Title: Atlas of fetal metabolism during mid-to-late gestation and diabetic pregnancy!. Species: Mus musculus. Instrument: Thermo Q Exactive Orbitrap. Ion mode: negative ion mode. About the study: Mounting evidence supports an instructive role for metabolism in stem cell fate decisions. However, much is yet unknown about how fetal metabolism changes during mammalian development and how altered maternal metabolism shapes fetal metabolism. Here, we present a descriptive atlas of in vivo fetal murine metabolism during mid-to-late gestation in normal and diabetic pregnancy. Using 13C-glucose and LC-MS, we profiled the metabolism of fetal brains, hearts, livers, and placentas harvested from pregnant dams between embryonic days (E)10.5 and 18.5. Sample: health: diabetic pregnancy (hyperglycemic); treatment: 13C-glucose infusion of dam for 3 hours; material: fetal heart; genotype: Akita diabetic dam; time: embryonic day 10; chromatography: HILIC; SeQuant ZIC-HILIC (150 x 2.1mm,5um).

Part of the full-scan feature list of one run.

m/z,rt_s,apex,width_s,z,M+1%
330.030,645,2.0e4,24,-,-
356.889,645,1.8e4,17,-,-
402.995,645,1.3e4,13,-,-
118.903,645,1.3e4,304,-,-
221.182,645,1.3e4,216,-,-
270.926,649,3.4e5,17,-,-
111.008,649,1.5e5,20,-,-
187.024,649,1.0e5,17,-,-
252.915,649,1.0e5,17,-,-
348.903,649,9.0e4,14,-,-
254.991,649,4.2e4,20,-,-
336.878,649,4.1e4,20,-,-
184.988,649,3.7e4,58,-,-
192.910,649,3.7e4,27,-,-
271.925,649,3.6e4,14,-,-
272.922,649,3.6e4,27,-,-
372.971,649,3.2e4,14,-,-
224.906,649,3.2e4,20,-,-
294.994,649,3.1e4,14,-,-
86.024,649,3.0e4,38,-,-
282.029,649,2.7e4,17,-,-
260.883,649,2.5e4,27,-,-
330.861,649,1.8e4,24,-,-
417.236,649,1.6e4,17,-,-
125.023,649,1.5e4,42,-,-
121.043,649,1.2e4,42,-,-
189.040,652,1.3e5,17,-,-
237.025,652,4.7e4,17,-,-
217.035,652,3.1e4,35,-,-
224.020,652,3.0e4,28,-,-
297.047,652,2.4e4,14,-,-
223.024,652,2.3e4,14,-,-
236.912,652,1.8e4,14,-,-
237.041,652,1.6e4,14,-,-
285.039,652,1.3e4,14,-,-
209.009,656,2.9e5,17,1,9
136.014,656,1.0e5,21,-,-
155.009,656,8.2e4,17,-,-
219.051,656,4.7e4,21,-,-
262.057,656,4.1e4,21,-,-
190.999,656,2.8e4,14,-,-
189.124,656,2.2e4,24,-,-
292.924,656,1.8e4,42,-,-
237.092,656,1.7e4,321,-,-
174.946,659,2.4e5,64,-,-
157.014,659,6.3e4,18,-,-
604.071,659,5.0e4,21,1,42
207.015,659,3.1e4,24,-,-
330.902,659,2.4e4,32,-,-
181.014,659,2.4e4,21,-,-
155.020,659,2.4e4,18,-,-
312.893,659,1.9e4,52,-,-
607.080,659,1.9e4,14,-,-
173.045,659,1.6e4,35,-,-
348.913,659,1.4e4,39,-,-
182.942,659,1.3e4,35,-,-
247.046,659,1.1e4,28,-,-
252.925,663,9.1e4,49,-,-
136.949,663,7.5e4,74,1,12
254.913,663,5.5e4,60,-,-
305.048,663,5.0e4,21,-,-
238.910,663,4.4e4,53,-,-
251.042,663,4.2e4,21,-,-
338.989,663,3.5e4,39,-,-
174.917,663,3.0e4,71,-,-
220.900,663,2.9e4,53,-,-
234.914,663,2.9e4,53,-,-
204.015,663,2.5e4,21,-,-
134.925,663,2.2e4,74,-,-
189.073,663,1.9e4,18,-,-
274.907,663,1.8e4,60,-,-
139.006,663,1.8e4,132,-,-
227.071,663,1.7e4,18,-,-
343.064,663,1.7e4,63,-,-
244.046,663,1.6e4,21,-,-
195.051,663,1.5e4,39,-,-
273.024,663,1.5e4,14,-,-
184.061,663,1.5e4,105,-,-
294.868,663,1.3e4,50,-,-
251.029,663,1.3e4,14,-,-
270.935,663,1.2e4,39,-,-
135.029,663,1.1e4,35,-,-
250.011,663,1.1e4,14,-,-
131.082,666,2.2e5,21,-,-
183.004,666,2.1e5,18,-,-
139.014,666,2.0e5,18,-,-
216.928,666,1.5e5,49,-,-
205.035,666,9.1e4,25,-,-
136.961,666,8.7e4,77,-,-
314.906,666,3.4e4,46,-,-
154.965,666,3.2e4,21,-,-
195.992,666,2.7e4,21,-,-
276.895,666,2.5e4,46,-,-
94.970,666,2.0e4,39,-,-
179.009,666,1.6e4,18,-,-
316.890,666,1.5e4,118,-,-
175.946,666,1.5e4,57,-,-
232.903,666,1.5e4,46,-,-
428.017,666,1.5e4,46,-,-
205.051,666,1.4e4,21,-,-
161.093,666,1.4e4,18,-,-
312.172,666,1.2e4,267,-,-
95.024,666,1.2e4,18,-,-
276.867,666,1.1e4,49,-,-
296.008,666,1.1e4,28,-,-
304.079,670,1.3e5,18,-,-
139.998,670,1.0e5,21,-,-
170.996,670,8.2e4,105,-,-
94.992,670,7.6e4,86,-,-
286.014,670,4.5e4,67,-,-
174.954,670,3.5e4,77,-,-
236.922,670,2.9e4,53,-,-
150.970,670,2.1e4,14,-,-
307.996,670,1.9e4,60,-,-
177.004,670,1.8e4,14,-,-
278.891,670,1.7e4,53,-,-
187.120,670,1.6e4,18,-,-
326.061,670,1.2e4,14,-,-
94.983,670,1.1e4,21,-,-
182.992,673,9.4e4,14,-,-
224.916,673,8.5e4,64,-,-
182.899,673,6.9e4,49,-,-
258.892,673,3.1e4,60,-,-
481.978,673,3.0e4,32,-,-
336.888,673,2.5e4,42,-,-
203.019,673,2.3e4,39,-,-
167.944,673,2.1e4,64,-,-
242.914,673,1.9e4,57,-,-
416.835,673,1.1e4,32,-,-
158.943,677,1.4e5,67,-,-
182.938,677,1.0e5,56,-,-
154.947,677,6.9e4,74,-,-
196.929,677,5.7e4,67,-,-
232.925,677,5.5e4,70,-,-
173.957,677,5.3e4,74,-,-
260.893,677,3.5e4,49,-,-
240.890,677,2.6e4,57,-,-
184.990,677,2.5e4,66,-,-
264.909,677,2.4e4,60,-,-
214.939,677,2.4e4,60,-,-
280.874,677,1.8e4,57,-,-
411.090,677,1.8e4,70,-,-
408.891,677,1.6e4,74,-,-
216.916,677,1.6e4,50,-,-
310.903,677,1.3e4,43,-,-
258.904,677,1.3e4,43,-,-
216.981,677,1.1e4,14,-,-
280.883,677,1.1e4,42,-,-
300.885,677,1.1e4,42,-,-
304.061,680,1.1e5,18,-,-
176.941,680,6.9e4,70,1,14
422.088,680,4.2e4,18,-,-
159.113,680,3.9e4,21,-,-
118.050,680,1.8e4,348,-,-
279.073,680,1.8e4,18,-,-
140.071,680,1.7e4,223,-,-
166.965,680,1.6e4,18,-,-
156.066,680,1.5e4,345,-,-
230.904,680,1.5e4,60,-,-
282.907,680,1.4e4,46,-,-
145.949,680,1.2e4,57,-,-
198.924,680,1.2e4,35,-,-
206.937,680,1.2e4,50,-,-
234.933,680,1.1e4,57,-,-
192.919,684,7.0e4,67,-,-
464.098,684,5.3e4,21,1,36
235.954,684,5.1e4,39,-,-
182.930,684,3.9e4,28,-,-
467.108,684,3.4e4,21,-,-
189.004,684,3.2e4,21,-,-
223.024,684,2.2e4,18,-,-
312.012,684,1.6e4,53,-,-
313.931,684,1.3e4,35,-,-
216.934,684,1.2e4,35,-,-
370.020,684,1.1e4,21,-,-
198.015,687,9.5e4,18,-,-
116.982,687,4.3e4,25,-,-
126.030,687,3.6e4,21,-,-
180.004,687,1.6e4,53,-,-
262.907,687,1.3e4,29,-,-
210.917,687,1.2e4,50,-,-
168.948,687,1.2e4,57,-,-
380.869,687,1.1e4,74,-,-
156.951,687,1.1e4,39,-,-
156.029,691,2.1e4,21,-,-
244.906,691,1.7e4,60,-,-
94.983,691,1.1e4,39,-,-
210.004,695,4.0e4,42,-,-
246.930,695,2.7e4,57,-,-
234.926,695,1.4e4,67,-,-
322.885,695,1.3e4,42,-,-
240.871,698,2.3e5,22,-,-
129.018,698,2.2e5,22,-,-
237.871,698,1.6e5,22,-,-
238.870,698,1.5e5,22,-,-
234.872,698,1.3e5,22,-,-
585.048,698,1.3e5,18,1,17
173.009,698,1.3e5,22,-,-
582.038,698,1.1e5,18,1,47
239.872,698,8.8e4,22,-,-
242.873,698,8.8e4,22,-,-
236.870,698,8.7e4,18,-,-
601.011,698,7.2e4,22,1,28
162.893,698,7.0e4,22,-,-
159.893,698,4.1e4,22,-,-
160.892,698,4.0e4,21,-,-
197.009,698,3.9e4,25,-,-
318.848,698,3.7e4,22,-,-
156.894,698,3.7e4,22,-,-
584.044,698,3.3e4,18,-,-
315.849,698,3.1e4,18,-,-
161.893,698,2.8e4,18,-,-
300.903,698,2.8e4,183,-,-
164.895,698,2.8e4,22,-,-
316.848,698,2.7e4,22,-,-
622.993,698,2.7e4,18,-,-
225.004,698,2.7e4,14,-,-
158.892,698,2.4e4,18,-,-
289.010,698,2.4e4,18,-,-
607.031,698,2.2e4,18,-,-
317.848,698,1.9e4,18,-,-
402.995,698,1.8e4,14,-,-
218.031,698,1.6e4,21,-,-
320.851,698,1.6e4,14,-,-
222.015,698,1.5e4,21,-,-
113.023,698,1.5e4,128,-,-
314.848,698,1.4e4,14,-,-
165.943,698,1.4e4,60,-,-
150.937,698,1.3e4,60,-,-
188.954,698,1.1e4,53,-,-
223.000,698,1.1e4,35,-,-
163.998,702,7.1e4,25,-,-
127.014,702,4.5e4,21,-,-
117.040,702,2.7e4,321,-,-
312.850,702,1.9e4,18,-,-
180.030,702,1.2e4,21,-,-
183.004,705,6.1e4,21,-,-
98.966,705,5.1e4,317,-,-
166.014,705,3.0e4,32,-,-
360.869,705,2.2e4,161,-,-
152.970,705,1.1e4,53,-,-
156.004,709,1.5e5,21,-,-
233.030,709,4.7e4,21,-,-
356.898,709,3.5e4,125,-,-
112.014,709,3.3e4,21,-,-
521.984,709,3.0e4,35,-,-
145.013,709,1.8e4,25,-,-
378.880,709,1.8e4,158,-,-
390.953,709,1.8e4,18,-,-
224.020,709,1.3e4,29,-,-
235.037,709,1.1e4,14,-,-
155.107,709,1.1e4,270,-,-
323.146,712,9.9e4,28,-,-
272.884,712,5.9e4,56,-,-
171.029,712,3.3e4,24,-,-
203.019,712,1.6e4,21,-,-
345.128,712,1.5e4,25,-,-
184.937,712,1.5e4,70,-,-
173.036,712,1.4e4,25,-,-
543.952,712,1.2e4,31,-,-
398.873,712,1.2e4,32,-,-
196.903,716,1.8e4,52,-,-
485.199,716,1.7e4,21,-,-
127.039,716,1.3e4,88,-,-
223.024,720,1.8e4,17,-,-
141.018,720,1.1e4,193,-,-
265.057,723,1.7e5,24,1,6
319.064,723,1.4e5,24,-,-
182.992,723,8.7e4,24,-,-
195.905,723,6.7e4,52,-,-
278.921,723,5.4e4,115,-,-
182.940,723,5.1e4,24,-,-
287.039,723,4.9e4,28,-,-
265.046,723,3.4e4,28,-,-
251.063,723,2.9e4,24,-,-
281.022,723,2.7e4,28,-,-
204.015,723,2.4e4,17,-,-
309.053,723,2.2e4,28,-,-
351.010,723,2.1e4,28,-,-
281.031,723,1.8e4,28,-,-
334.142,723,1.6e4,24,-,-
385.016,723,1.5e4,24,-,-
347.161,723,1.4e4,14,-,-
273.883,723,1.4e4,158,-,-
381.203,723,1.4e4,315,-,-
277.924,723,1.3e4,147,-,-
252.082,723,1.2e4,14,-,-
303.013,723,1.1e4,24,-,-
371.176,723,1.1e4,14,-,-
313.186,726,1.6e5,21,1,13
185.090,726,1.5e5,28,1,7
276.932,726,1.3e5,151,-,-
203.088,726,1.1e5,28,1,9
219.066,726,8.5e4,28,-,-
229.080,726,6.4e4,28,-,-
285.038,726,4.9e4,28,-,-
117.928,726,4.9e4,90,-,-
241.086,726,4.7e4,24,-,-
243.081,726,3.6e4,31,-,-
345.060,726,3.5e4,24,-,-
331.184,726,3.3e4,21,-,-
223.088,726,3.2e4,24,-,-
291.056,726,3.0e4,28,-,-
260.910,726,2.8e4,140,-,-
269.073,726,2.7e4,28,-,-
212.089,726,2.4e4,28,-,-
427.009,726,2.4e4,24,-,-
243.075,726,2.4e4,21,-,-
338.887,726,2.1e4,100,-,-
447.008,726,1.8e4,21,-,-
241.010,726,1.8e4,35,-,-
356.187,726,1.7e4,24,-,-
269.061,726,1.6e4,28,-,-
115.920,726,1.6e4,21,-,-
349.031,726,1.6e4,21,-,-
327.032,726,1.5e4,28,-,-
305.037,726,1.5e4,24,-,-
321.015,726,1.5e4,28,-,-
433.145,726,1.4e4,14,-,-
467.002,726,1.4e4,24,-,-
267.037,726,1.3e4,27,-,-
118.926,726,1.2e4,90,-,-
343.035,726,1.2e4,21,-,-
327.049,726,1.2e4,21,-,-
160.024,726,1.1e4,111,-,-
94.992,730,1.0e5,60,-,-
200.943,730,4.0e4,133,-,-
192.911,730,2.5e4,41,-,-
184.995,730,1.3e4,88,-,-
389.024,730,1.2e4,24,-,-
139.975,730,1.1e4,27,-,-
145.078,730,1.1e4,17,-,-
207.004,733,1.3e4,17,-,-
222.925,733,1.2e4,122,-,-
183.031,736,6.7e4,44,-,-
185.028,736,2.4e4,38,-,-
175.024,736,2.4e4,17,-,-
184.954,736,2.1e4,51,-,-
440.872,736,1.5e4,108,-,-
198.954,740,2.5e5,154,-,-
258.921,740,1.4e5,165,-,-
210.004,740,1.1e5,20,-,-
210.992,740,2.9e4,20,-,-
104.999,740,2.2e4,161,-,-
200.950,740,1.8e4,100,-,-
122.024,740,1.6e4,122,-,-
173.008,740,1.4e4,14,-,-
204.005,740,1.3e4,17,-,-
346.935,740,1.2e4,62,-,-
164.983,743,7.5e4,94,-,-
131.993,743,2.7e4,17,-,-
241.965,743,2.3e4,83,-,-
185.009,743,2.0e4,17,-,-
114.933,743,1.9e4,79,-,-
236.910,743,1.7e4,154,-,-
244.950,743,1.2e4,72,-,-
204.976,743,1.2e4,65,-,-
320.063,747,3.3e5,17,1,13
183.988,747,2.5e5,17,-,-
198.988,747,8.5e4,17,-,-
302.052,747,7.6e4,17,-,-
242.961,747,4.9e4,94,-,-
342.044,747,3.7e4,17,-,-
380.906,747,3.1e4,108,-,-
159.527,747,1.8e4,14,-,-
341.192,747,1.7e4,20,-,-
173.081,747,1.6e4,265,-,-
234.004,750,4.4e4,24,-,-
182.930,750,4.1e4,101,-,-
225.999,750,3.7e4,20,-,-
156.077,750,1.6e4,27,-,-
362.148,750,1.6e4,27,-,-
173.079,750,1.5e4,27,-,-
131.082,753,1.5e5,27,-,-
271.082,753,7.7e4,24,-,-
235.079,753,5.8e4,30,-,-
369.198,753,4.8e4,20,-,-
252.015,753,4.2e4,20,-,-
347.216,753,4.2e4,17,-,-
178.059,753,3.9e4,27,-,-
174.101,753,3.3e4,27,-,-
384.193,753,3.2e4,27,-,-
301.051,753,2.8e4,27,-,-
373.066,753,2.6e4,27,-,-
211.060,753,2.2e4,30,-,-
451.044,753,2.0e4,24,-,-
355.056,753,1.8e4,24,-,-
233.030,753,1.8e4,27,-,-
455.015,753,1.6e4,30,-,-
190.014,753,1.4e4,20,-,-
391.180,753,1.4e4,13,-,-
155.071,753,1.1e4,137,-,-
195.086,757,3.2e5,27,1,6
293.064,757,6.6e4,24,-,-
229.062,757,4.8e4,27,-,-
213.084,757,4.1e4,27,-,-
257.087,757,3.4e4,24,-,-
302.929,757,3.2e4,100,-,-
279.069,757,3.2e4,27,-,-
315.045,757,2.8e4,27,-,-
